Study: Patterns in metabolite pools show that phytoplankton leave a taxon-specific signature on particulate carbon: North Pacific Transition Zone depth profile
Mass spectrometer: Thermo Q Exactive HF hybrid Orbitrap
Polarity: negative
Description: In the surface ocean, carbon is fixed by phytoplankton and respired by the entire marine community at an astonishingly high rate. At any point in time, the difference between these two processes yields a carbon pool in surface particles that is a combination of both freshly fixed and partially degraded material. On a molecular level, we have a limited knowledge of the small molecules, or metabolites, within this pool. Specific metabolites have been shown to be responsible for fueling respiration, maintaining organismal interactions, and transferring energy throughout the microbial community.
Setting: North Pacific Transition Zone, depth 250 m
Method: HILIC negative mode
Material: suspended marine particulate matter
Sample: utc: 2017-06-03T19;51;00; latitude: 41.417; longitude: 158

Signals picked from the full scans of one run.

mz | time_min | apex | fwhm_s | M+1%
80.916 | 4.25 | 1.0e5 | 13 | -
61.005 | 4.26 | 2.2e5 | 14 | -
302.036 | 4.29 | 1.0e5 | 10 | -
60.957 | 4.31 | 3.8e5 | 9 | -
186.007 | 4.31 | 1.7e5 | 20 | -
261.097 | 4.32 | 1.4e5 | 16 | -
100.039 | 4.35 | 1.3e5 | 35 | -
355.099 | 4.38 | 1.5e5 | 15 | -
151.039 | 4.40 | 1.1e5 | 21 | -
117.018 | 4.42 | 1.2e5 | 26 | -
60.974 | 4.45 | 2.0e5 | 34 | -
61.010 | 4.45 | 1.9e5 | 6 | -
284.268 | 4.46 | 1.5e5 | 28 | -
250.037 | 4.46 | 1.3e5 | 6 | -
249.971 | 4.48 | 1.6e5 | 38 | -
98.024 | 4.48 | 1.5e5 | 17 | -
80.011 | 4.49 | 1.1e5 | 8 | -
82.029 | 4.51 | 1.4e5 | 11 | -
76.969 | 4.52 | 1.8e5 | 59 | -
213.073 | 4.52 | 1.3e5 | 78 | -
104.042 | 4.52 | 8.2e4 | 7 | -
123.055 | 4.54 | 2.1e5 | 35 | -
120.056 | 4.54 | 2.0e5 | 7 | -
110.035 | 4.54 | 9.3e4 | 6 | -
227.566 | 4.57 | 2.4e5 | 78 | -
102.055 | 4.57 | 1.2e5 | 8 | -
293.176 | 4.60 | 9.7e4 | 5 | -
194.076 | 4.61 | 1.8e5 | 34 | -
61.027 | 4.63 | 3.5e5 | 28 | -
112.998 | 4.63 | 1.4e5 | 26 | -
95.979 | 4.63 | 1.2e5 | 17 | -
60.977 | 4.64 | 2.0e5 | 7 | -
348.871 | 4.64 | 1.1e5 | 7 | -
61.036 | 4.67 | 3.5e5 | 37 | -
130.930 | 4.67 | 2.2e5 | 40 | -
158.911 | 4.67 | 1.8e5 | 57 | -
134.046 | 4.70 | 1.5e5 | 28 | -
216.830 | 4.72 | 2.3e5 | 31 | -
194.868 | 4.72 | 2.1e5 | 21 | -
82.040 | 4.75 | 1.8e5 | 5 | -
154.087 | 4.75 | 1.6e5 | 40 | -
132.929 | 4.75 | 1.2e5 | 7 | -
93.000 | 4.77 | 2.2e5 | 15 | -
430.836 | 4.77 | 1.2e5 | 12 | -
207.865 | 4.78 | 2.3e5 | 16 | -
61.010 | 4.78 | 2.2e5 | 58 | -
61.998 | 4.78 | 1.7e5 | 5 | -
88.003 | 4.78 | 1.6e5 | 63 | -
196.867 | 4.80 | 2.0e5 | 22 | -
157.015 | 4.80 | 1.5e5 | 35 | -
98.024 | 4.80 | 1.4e5 | 18 | -
105.935 | 4.81 | 2.7e5 | 37 | -
305.764 | 4.81 | 1.2e5 | 9 | -
100.039 | 4.83 | 1.5e5 | 46 | -
303.766 | 4.84 | 2.0e5 | 15 | -
296.799 | 4.84 | 1.5e5 | 8 | -
346.873 | 4.87 | 2.3e5 | 23 | -
138.019 | 4.87 | 1.5e5 | 75 | -
112.985 | 4.87 | 1.4e5 | 14 | -
143.071 | 4.87 | 9.6e4 | 7 | -
125.899 | 4.89 | 3.5e5 | 27 | -
239.140 | 4.89 | 2.3e5 | 33 | -
294.800 | 4.89 | 1.8e5 | 23 | -
292.802 | 4.89 | 1.7e5 | 17 | -
107.933 | 4.89 | 1.7e5 | 24 | -
560.877 | 4.90 | 3.3e5 | 43 | -
435.806 | 4.90 | 1.3e5 | 21 | -
301.768 | 4.90 | 1.2e5 | 17 | -
348.870 | 4.92 | 1.9e5 | 20 | -
517.770 | 4.92 | 1.1e5 | 10 | -
104.042 | 4.92 | 9.2e4 | 15 | -
61.004 | 4.93 | 2.7e5 | 13 | -
80.916 | 4.93 | 1.1e5 | 10 | -
115.939 | 4.95 | 1.8e5 | 25 | -
157.050 | 4.95 | 1.7e5 | 19 | -
95.979 | 4.95 | 1.0e5 | 8 | -
86.024 | 4.96 | 2.0e5 | 20 | -
96.008 | 4.96 | 8.2e4 | 5 | -
109.040 | 4.98 | 4.2e5 | 6 | -
145.051 | 4.98 | 2.6e5 | 7 | -
124.051 | 4.98 | 1.5e5 | 44 | -
79.956 | 4.98 | 9.3e4 | 7 | -
74.993 | 5.01 | 1.7e5 | 5 | -
562.875 | 5.01 | 1.3e5 | 10 | -
60.957 | 5.02 | 4.1e5 | 30 | -
71.013 | 5.02 | 1.9e5 | 26 | -
160.911 | 5.02 | 1.7e5 | 35 | -
421.170 | 5.02 | 9.9e4 | 10 | -
61.009 | 5.04 | 2.2e5 | 17 | -
61.027 | 5.05 | 3.1e5 | 6 | -
61.004 | 5.05 | 2.2e5 | 8 | -
129.091 | 5.07 | 2.0e5 | 25 | -
338.911 | 5.07 | 1.5e5 | 24 | -
143.070 | 5.07 | 1.2e5 | 6 | -
151.039 | 5.07 | 1.1e5 | 23 | -
120.056 | 5.08 | 1.9e5 | 11 | -
158.911 | 5.08 | 1.7e5 | 30 | -
60.974 | 5.08 | 1.4e5 | 5 | -
355.099 | 5.11 | 1.8e5 | 9 | -
256.086 | 5.11 | 1.8e5 | 35 | -
171.066 | 5.13 | 1.1e5 | 16 | -
226.054 | 5.13 | 1.1e5 | 6 | -
214.081 | 5.13 | 1.1e5 | 14 | -
129.055 | 5.14 | 1.8e5 | 46 | -
64.000 | 5.16 | 1.4e5 | 5 | -
227.202 | 5.20 | 1.3e5 | 21 | -
217.836 | 5.22 | 1.4e5 | 6 | -
72.992 | 5.22 | 1.4e5 | 13 | -
249.970 | 5.22 | 1.2e5 | 8 | -
215.838 | 5.23 | 3.3e5 | 10 | -
61.003 | 5.25 | 3.0e5 | 14 | -
250.037 | 5.25 | 1.2e5 | 10 | -
61.998 | 5.27 | 2.7e5 | 24 | -
143.034 | 5.27 | 2.0e5 | 28 | -
95.979 | 5.27 | 1.5e5 | 28 | -
158.008 | 5.27 | 1.4e5 | 18 | -
227.569 | 5.28 | 2.3e5 | 28 | -
82.029 | 5.28 | 1.6e5 | 15 | -
194.868 | 5.28 | 1.3e5 | 5 | -
115.939 | 5.28 | 8.9e4 | 15 | -
88.003 | 5.30 | 1.6e5 | 9 | -
61.027 | 5.31 | 3.4e5 | 35 | -
251.032 | 5.31 | 1.3e5 | 15 | -
273.077 | 5.34 | 2.9e5 | 19 | -
60.979 | 5.34 | 1.5e5 | 15 | -
102.055 | 5.34 | 1.1e5 | 11 | -
61.003 | 5.37 | 3.0e5 | 7 | -
248.894 | 5.37 | 2.3e5 | 5 | -
211.946 | 5.37 | 1.9e5 | 8 | -
61.009 | 5.37 | 1.6e5 | 8 | -
221.875 | 5.37 | 1.2e5 | 9 | -
146.965 | 5.39 | 3.2e5 | 15 | -
63.991 | 5.39 | 1.7e5 | 9 | -
348.870 | 5.39 | 1.1e5 | 7 | -
60.974 | 5.43 | 1.9e5 | 34 | -
129.055 | 5.43 | 1.2e5 | 5 | -
89.023 | 5.48 | 3.2e5 | 20 | -
213.073 | 5.48 | 1.1e5 | 9 | -
112.998 | 5.51 | 1.4e5 | 21 | -
61.009 | 5.52 | 1.8e5 | 8 | -
249.970 | 5.52 | 1.3e5 | 16 | -
104.042 | 5.52 | 1.0e5 | 11 | -
238.128 | 5.55 | 8.6e4 | 8 | -
96.976 | 5.57 | 1.0e5 | 13 | -
71.013 | 5.58 | 1.8e5 | 25 | -
227.202 | 5.61 | 1.7e5 | 21 | -
158.008 | 5.61 | 9.2e4 | 9 | -
96.008 | 5.63 | 9.4e4 | 7 | -
284.268 | 5.64 | 1.7e5 | 65 | -
129.055 | 5.64 | 1.0e5 | 11 | -
72.992 | 5.67 | 1.8e5 | 26 | -
171.066 | 5.67 | 1.3e5 | 13 | -
348.870 | 5.67 | 1.3e5 | 15 | -
82.029 | 5.70 | 1.9e5 | 12 | -
194.868 | 5.70 | 1.5e5 | 8 | -
114.019 | 5.70 | 9.9e4 | 7 | -
158.911 | 5.72 | 1.5e5 | 41 | -
178.081 | 5.72 | 1.4e5 | 19 | -
111.019 | 5.72 | 1.1e5 | 13 | -
390.176 | 5.74 | 1.7e5 | 26 | -
107.933 | 5.74 | 1.2e5 | 11 | -
135.097 | 5.75 | 2.2e5 | 25 | -
82.960 | 5.75 | 1.0e5 | 8 | -
199.170 | 5.77 | 1.0e5 | 8 | -
61.005 | 5.78 | 1.9e5 | 7 | -
123.055 | 5.78 | 1.5e5 | 10 | -
154.087 | 5.80 | 1.3e5 | 34 | -
102.055 | 5.80 | 1.1e5 | 9 | -
256.237 | 5.81 | 1.8e5 | 45 | -
101.023 | 5.81 | 1.5e5 | 35 | -
213.073 | 5.81 | 1.3e5 | 36 | -
180.094 | 5.83 | 3.6e5 | 23 | -
61.010 | 5.83 | 2.0e5 | 25 | -
120.056 | 5.84 | 4.5e5 | 7 | -
61.027 | 5.84 | 3.5e5 | 25 | -
171.067 | 5.84 | 3.0e5 | 4 | -
157.050 | 5.84 | 2.6e5 | 16 | -
134.035 | 5.84 | 2.3e5 | 10 | -
98.024 | 5.84 | 1.4e5 | 26 | -
284.268 | 5.84 | 1.4e5 | 5 | -
151.039 | 5.84 | 1.3e5 | 12 | -
173.045 | 5.84 | 1.2e5 | 14 | -
112.985 | 5.86 | 1.1e5 | 22 | -
61.004 | 5.87 | 1.5e5 | 9 | -
95.024 | 5.87 | 9.0e4 | 14 | -
60.978 | 5.89 | 1.6e5 | 15 | -
249.971 | 5.89 | 1.4e5 | 15 | -
100.039 | 5.92 | 1.3e5 | 14 | -
158.008 | 5.92 | 1.2e5 | 8 | -
193.066 | 5.98 | 1.9e5 | 21 | -
80.011 | 5.98 | 1.2e5 | 25 | -
250.037 | 5.99 | 1.1e5 | 22 | -
117.018 | 5.99 | 7.9e4 | 7 | -
132.867 | 6.01 | 9.5e4 | 11 | -
81.045 | 6.02 | 1.9e5 | 36 | -
107.933 | 6.02 | 1.5e5 | 27 | -
86.024 | 6.04 | 2.7e5 | 63 | -
348.870 | 6.04 | 1.3e5 | 29 | -
105.045 | 6.04 | 1.1e5 | 7 | -
164.035 | 6.04 | 9.5e4 | 5 | -
